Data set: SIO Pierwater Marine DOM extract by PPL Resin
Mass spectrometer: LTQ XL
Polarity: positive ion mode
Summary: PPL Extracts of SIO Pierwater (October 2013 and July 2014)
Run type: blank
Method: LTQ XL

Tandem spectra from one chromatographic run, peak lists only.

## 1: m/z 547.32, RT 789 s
"MZ","Height"
"361.334","54"
"362.968","50"
"419.252","185"
"429.325","83"
"459.223","60"
"471.144","160"
"485.204","107"
"487.396","155"
"488.930","802"
"497.010","58"
"503.082","999"
"511.315","164"
"512.303","50"
"515.329","758"
"516.203","58"
"517.527","49"
"519.365","62"
"529.318","503"
"530.127","78"
"530.900","70"
"531.557","79"
"537.974","123"

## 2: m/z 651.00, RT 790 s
"MZ","Height"
"437.209","220"
"439.358","205"
"505.538","206"
"523.316","423"
"533.441","137"
"547.629","131"
"573.798","190"
"575.232","231"
"591.425","335"
"593.017","167"
"606.579","256"
"607.556","271"
"612.621","145"
"615.132","140"
"615.761","326"
"618.344","832"
"619.353","999"
"620.699","160"
"621.782","246"
"632.412","370"
"633.466","596"
"635.788","157"

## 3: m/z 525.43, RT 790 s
"MZ","Height"
"333.283","58"
"379.214","74"
"393.769","100"
"397.381","170"
"435.290","62"
"437.316","113"
"445.412","75"
"449.331","134"
"451.379","136"
"461.322","63"
"463.090","108"
"465.346","127"
"481.235","509"
"482.403","80"
"487.283","105"
"489.320","256"
"493.289","999"
"494.312","236"
"507.317","644"
"508.361","172"
"509.821","62"
"517.041","80"

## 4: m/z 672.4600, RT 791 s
"MZ","Height"
"477.046","230"
"508.235","274"
"510.611","191"
"517.632","194"
"544.610","379"
"590.671","265"
"592.499","195"
"596.171","363"
"599.480","205"
"610.554","360"
"613.305","309"
"622.383","198"
"627.257","225"
"629.511","242"
"640.421","999"
"641.405","641"
"643.370","263"
"644.071","299"
"650.251","254"
"654.389","843"
"655.615","829"
"656.356","280"

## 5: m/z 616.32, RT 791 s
"MZ","Height"
"488.366","221"
"527.537","188"
"536.479","198"
"539.661","176"
"540.402","140"
"550.923","179"
"552.473","171"
"556.081","186"
"558.272","138"
"559.143","171"
"571.653","431"
"572.396","431"
"580.191","268"
"581.314","180"
"582.305","141"
"583.354","167"
"584.418","932"
"585.513","420"
"597.732","431"
"598.512","999"
"599.326","289"
"606.980","218"

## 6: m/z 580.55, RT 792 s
"MZ","Height"
"452.076","127"
"453.237","191"
"467.246","114"
"477.457","135"
"493.352","132"
"504.342","247"
"505.433","137"
"506.578","225"
"507.309","273"
"519.428","335"
"521.259","444"
"522.253","105"
"523.311","118"
"535.461","136"
"536.292","130"
"537.307","460"
"545.399","165"
"548.333","759"
"549.388","975"
"560.060","105"
"562.330","999"
"563.370","715"

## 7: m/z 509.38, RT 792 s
"MZ","Height"
"236.967","62"
"363.248","96"
"381.344","194"
"409.260","81"
"433.310","171"
"435.357","71"
"436.403","122"
"445.463","81"
"447.432","133"
"449.390","238"
"451.191","59"
"465.377","259"
"466.320","74"
"471.375","70"
"473.306","202"
"477.321","999"
"478.266","197"
"479.284","127"
"487.113","62"
"491.247","428"
"492.286","164"
"500.332","73"

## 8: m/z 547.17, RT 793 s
"MZ","Height"
"333.154","58"
"335.194","51"
"419.306","165"
"441.478","51"
"447.369","56"
"453.907","64"
"471.421","79"
"473.435","84"
"484.314","53"
"485.298","69"
"487.341","183"
"488.943","527"
"502.416","178"
"503.098","999"
"511.302","210"
"514.281","267"
"515.301","662"
"517.488","60"
"528.445","163"
"529.360","497"
"530.456","53"
"538.089","67"

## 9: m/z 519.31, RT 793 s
"MZ","Height"
"281.175","112"
"307.243","83"
"391.231","274"
"399.237","90"
"415.279","93"
"417.124","67"
"425.190","73"
"431.355","172"
"441.358","71"
"443.180","226"
"445.300","128"
"457.232","215"
"459.378","226"
"461.088","125"
"475.351","646"
"483.169","139"
"487.284","999"
"488.240","143"
"500.581","71"
"501.296","835"
"502.203","76"
"503.028","72"

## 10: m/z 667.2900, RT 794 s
"MZ","Height"
"455.266","204"
"524.331","123"
"538.768","116"
"539.462","346"
"567.609","153"
"591.281","303"
"593.443","142"
"604.554","127"
"607.391","253"
"608.943","361"
"617.317","143"
"622.863","411"
"628.252","150"
"628.955","127"
"629.803","128"
"631.410","251"
"634.435","448"
"635.377","999"
"636.454","165"
"637.771","217"
"648.459","328"
"649.413","552"

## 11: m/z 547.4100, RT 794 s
"MZ","Height"
"293.148","47"
"335.248","53"
"342.977","43"
"419.299","162"
"435.264","48"
"471.371","92"
"472.207","57"
"473.356","74"
"475.230","47"
"485.201","119"
"487.230","155"
"488.914","432"
"503.003","999"
"504.472","76"
"508.861","50"
"511.412","60"
"515.315","520"
"516.318","110"
"517.313","73"
"529.292","397"
"530.222","141"
"538.099","74"

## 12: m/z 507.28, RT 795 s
"MZ","Height"
"237.062","65"
"292.930","89"
"295.154","135"
"379.337","245"
"401.201","79"
"407.288","65"
"419.282","139"
"431.308","250"
"433.307","161"
"443.155","138"
"445.450","156"
"447.308","319"
"448.524","115"
"461.225","93"
"463.219","382"
"464.241","102"
"471.208","181"
"475.228","999"
"476.373","137"
"488.753","339"
"489.420","540"
"490.299","66"

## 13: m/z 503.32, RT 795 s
"MZ","Height"
"281.106","216"
"283.293","71"
"291.200","75"
"313.285","65"
"327.146","62"
"375.272","284"
"415.048","164"
"427.245","241"
"429.080","96"
"439.310","73"
"441.185","111"
"443.276","204"
"444.495","129"
"445.300","148"
"459.222","679"
"460.331","79"
"467.229","169"
"471.333","999"
"472.298","126"
"473.303","91"
"485.353","632"
"487.590","132"

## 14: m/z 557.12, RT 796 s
"MZ","Height"
"343.104","128"
"345.283","139"
"429.311","235"
"445.410","119"
"455.271","119"
"468.815","101"
"471.455","99"
"480.833","222"
"482.412","177"
"483.445","221"
"491.089","97"
"495.238","350"
"497.318","143"
"512.518","226"
"513.437","556"
"519.204","158"
"521.219","265"
"524.427","791"
"525.413","999"
"538.570","465"
"539.335","433"
"540.505","137"

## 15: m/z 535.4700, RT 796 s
"MZ","Height"
"345.146","51"
"407.365","177"
"419.167","93"
"429.106","65"
"445.365","54"
"447.263","76"
"450.357","48"
"459.257","96"
"461.158","132"
"471.263","56"
"473.405","123"
"475.292","178"
"476.231","82"
"477.422","132"
"491.180","406"
"492.326","119"
"497.254","75"
"499.411","135"
"503.317","999"
"504.385","204"
"517.289","510"
"518.248","116"

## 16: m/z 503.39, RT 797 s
"MZ","Height"
"281.097","98"
"341.086","68"
"359.364","73"
"373.308","80"
"375.359","183"
"376.358","92"
"401.294","68"
"409.387","70"
"415.410","82"
"427.123","251"
"428.338","63"
"429.269","228"
"441.326","208"
"443.245","115"
"459.356","406"
"460.483","115"
"465.186","135"
"467.332","217"
"471.241","999"
"472.266","138"
"485.252","637"
"486.326","81"

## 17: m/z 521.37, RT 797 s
"MZ","Height"
"309.172","74"
"349.291","80"
"363.333","74"
"393.389","155"
"419.198","68"
"420.274","68"
"431.462","72"
"433.387","112"
"445.124","114"
"447.343","202"
"457.315","98"
"459.366","130"
"461.282","328"
"462.211","90"
"463.149","125"
"471.347","73"
"477.251","461"
"485.181","120"
"489.243","999"
"490.188","218"
"503.301","511"
"504.435","145"

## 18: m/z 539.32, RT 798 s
"MZ","Height"
"283.085","85"
"393.162","87"
"407.206","112"
"411.416","183"
"430.961","84"
"451.259","102"
"463.204","167"
"465.356","179"
"477.296","246"
"478.216","92"
"479.374","463"
"480.888","215"
"489.354","93"
"495.208","728"
"500.882","90"
"503.366","273"
"506.183","127"
"507.319","999"
"508.501","154"
"521.223","535"
"521.866","197"
"522.528","209"

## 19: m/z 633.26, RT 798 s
"MZ","Height"
"419.346","118"
"421.320","190"
"505.256","243"
"519.551","163"
"545.798","120"
"557.168","305"
"559.498","304"
"570.874","225"
"572.614","109"
"573.266","370"
"575.091","195"
"588.513","481"
"589.380","705"
"597.408","136"
"600.400","262"
"601.396","999"
"602.565","139"
"603.844","130"
"614.284","298"
"615.420","639"
"617.325","137"
"624.408","106"

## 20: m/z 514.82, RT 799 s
"MZ","Height"
"387.309","165"
"395.390","90"
"427.332","176"
"437.969","93"
"439.289","124"
"441.306","186"
"450.941","135"
"453.326","112"
"454.399","161"
"455.333","142"
"470.364","254"
"471.249","433"
"478.542","91"
"479.394","181"
"482.296","353"
"483.323","999"
"484.509","79"
"485.320","73"
"496.223","396"
"497.348","774"
"498.588","90"
"499.341","159"

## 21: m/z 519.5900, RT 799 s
"MZ","Height"
"281.177","182"
"391.314","225"
"413.435","67"
"431.426","123"
"433.851","67"
"443.097","170"
"444.122","70"
"445.227","237"
"457.439","101"
"459.407","209"
"463.980","68"
"470.293","86"
"475.267","466"
"476.291","182"
"481.171","71"
"483.333","187"
"487.232","999"
"488.327","140"
"501.255","642"
"502.294","320"
"503.207","91"
"509.849","105"

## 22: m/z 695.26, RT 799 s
"MZ","Height"
"413.477","112"
"483.431","212"
"566.737","114"
"567.348","122"
"591.408","104"
"618.867","579"
"621.319","114"
"632.566","124"
"636.854","264"
"640.262","125"
"647.535","177"
"649.580","121"
"650.911","471"
"651.652","175"
"658.617","113"
"659.512","185"
"662.400","424"
"663.537","999"
"667.380","104"
"676.531","232"
"677.420","709"
"678.490","321"

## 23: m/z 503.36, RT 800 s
"MZ","Height"
"281.196","167"
"291.299","73"
"375.331","245"
"389.339","87"
"403.298","81"
"415.175","175"
"427.190","95"
"429.280","88"
"430.433","79"
"439.182","72"
"441.288","118"
"443.389","182"
"444.326","146"
"445.355","77"
"459.278","418"
"460.363","81"
"465.658","88"
"467.250","198"
"471.282","999"
"472.238","105"
"485.273","855"
"486.290","186"

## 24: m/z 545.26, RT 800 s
"MZ","Height"
"331.172","76"
"417.388","223"
"443.163","92"
"463.034","72"
"465.459","76"
"469.092","186"
"471.388","124"
"483.381","141"
"484.572","79"
"485.504","102"
"486.926","683"
"495.214","82"
"500.560","118"
"501.212","999"
"502.301","75"
"507.099","91"
"509.496","156"
"512.350","82"
"513.323","819"
"515.453","83"
"527.211","563"
"528.356","125"

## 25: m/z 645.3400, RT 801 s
"MZ","Height"
"431.247","192"
"433.350","124"
"517.247","171"
"543.190","183"
"556.623","149"
"557.450","126"
"568.860","307"
"569.475","174"
"571.554","141"
"581.445","145"
"582.682","134"
"585.350","180"
"586.818","521"
"600.705","718"
"601.563","354"
"612.207","159"
"613.316","999"
"614.148","338"
"615.101","117"
"627.401","699"
"628.701","169"
"636.418","200"

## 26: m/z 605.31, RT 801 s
"MZ","Height"
"349.343","197"
"391.355","137"
"413.331","157"
"477.241","302"
"517.344","143"
"528.849","179"
"529.516","339"
"531.433","269"
"537.390","129"
"543.598","268"
"545.109","295"
"546.656","346"
"555.394","136"
"560.667","245"
"561.451","325"
"569.225","289"
"572.706","237"
"573.417","999"
"574.342","312"
"587.436","666"
"588.496","310"
"589.455","131"

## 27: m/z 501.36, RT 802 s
"MZ","Height"
"287.196","84"
"355.437","71"
"373.415","112"
"383.212","88"
"399.229","96"
"425.269","79"
"437.438","88"
"439.300","101"
"441.444","72"
"443.362","130"
"457.211","538"
"458.315","83"
"463.294","141"
"465.358","215"
"469.267","999"
"470.182","197"
"471.330","69"
"473.326","83"
"483.269","851"
"484.312","116"
"485.113","95"
"492.656","96"

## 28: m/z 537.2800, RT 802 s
"MZ","Height"
"281.085","227"
"282.119","139"
"377.259","47"
"391.251","108"
"409.297","81"
"433.396","47"
"435.358","58"
"459.173","61"
"461.376","151"
"463.288","118"
"464.262","50"
"475.281","102"
"477.366","210"
"479.025","109"
"493.312","289"
"499.318","53"
"501.463","185"
"504.043","277"
"505.365","999"
"518.608","58"
"519.284","451"
"520.114","458"

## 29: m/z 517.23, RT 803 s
"MZ","Height"
"245.148","114"
"305.179","111"
"389.110","164"
"415.251","141"
"419.149","109"
"441.291","194"
"442.519","130"
"443.450","186"
"445.210","141"
"449.110","148"
"455.218","320"
"457.209","245"
"459.453","213"
"473.123","999"
"479.562","214"
"481.405","289"
"484.670","435"
"485.388","978"
"498.514","302"
"499.371","672"
"500.432","206"
"501.425","122"

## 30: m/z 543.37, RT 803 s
"MZ","Height"
"383.397","61"
"397.275","85"
"407.412","76"
"415.287","176"
"440.286","64"
"455.379","88"
"467.090","278"
"469.319","163"
"470.006","72"
"471.323","88"
"483.362","176"
"485.502","67"
"499.256","799"
"500.307","89"
"505.252","63"
"507.133","215"
"511.354","999"
"512.415","228"
"513.417","122"
"515.407","73"
"525.276","861"
"526.411","172"
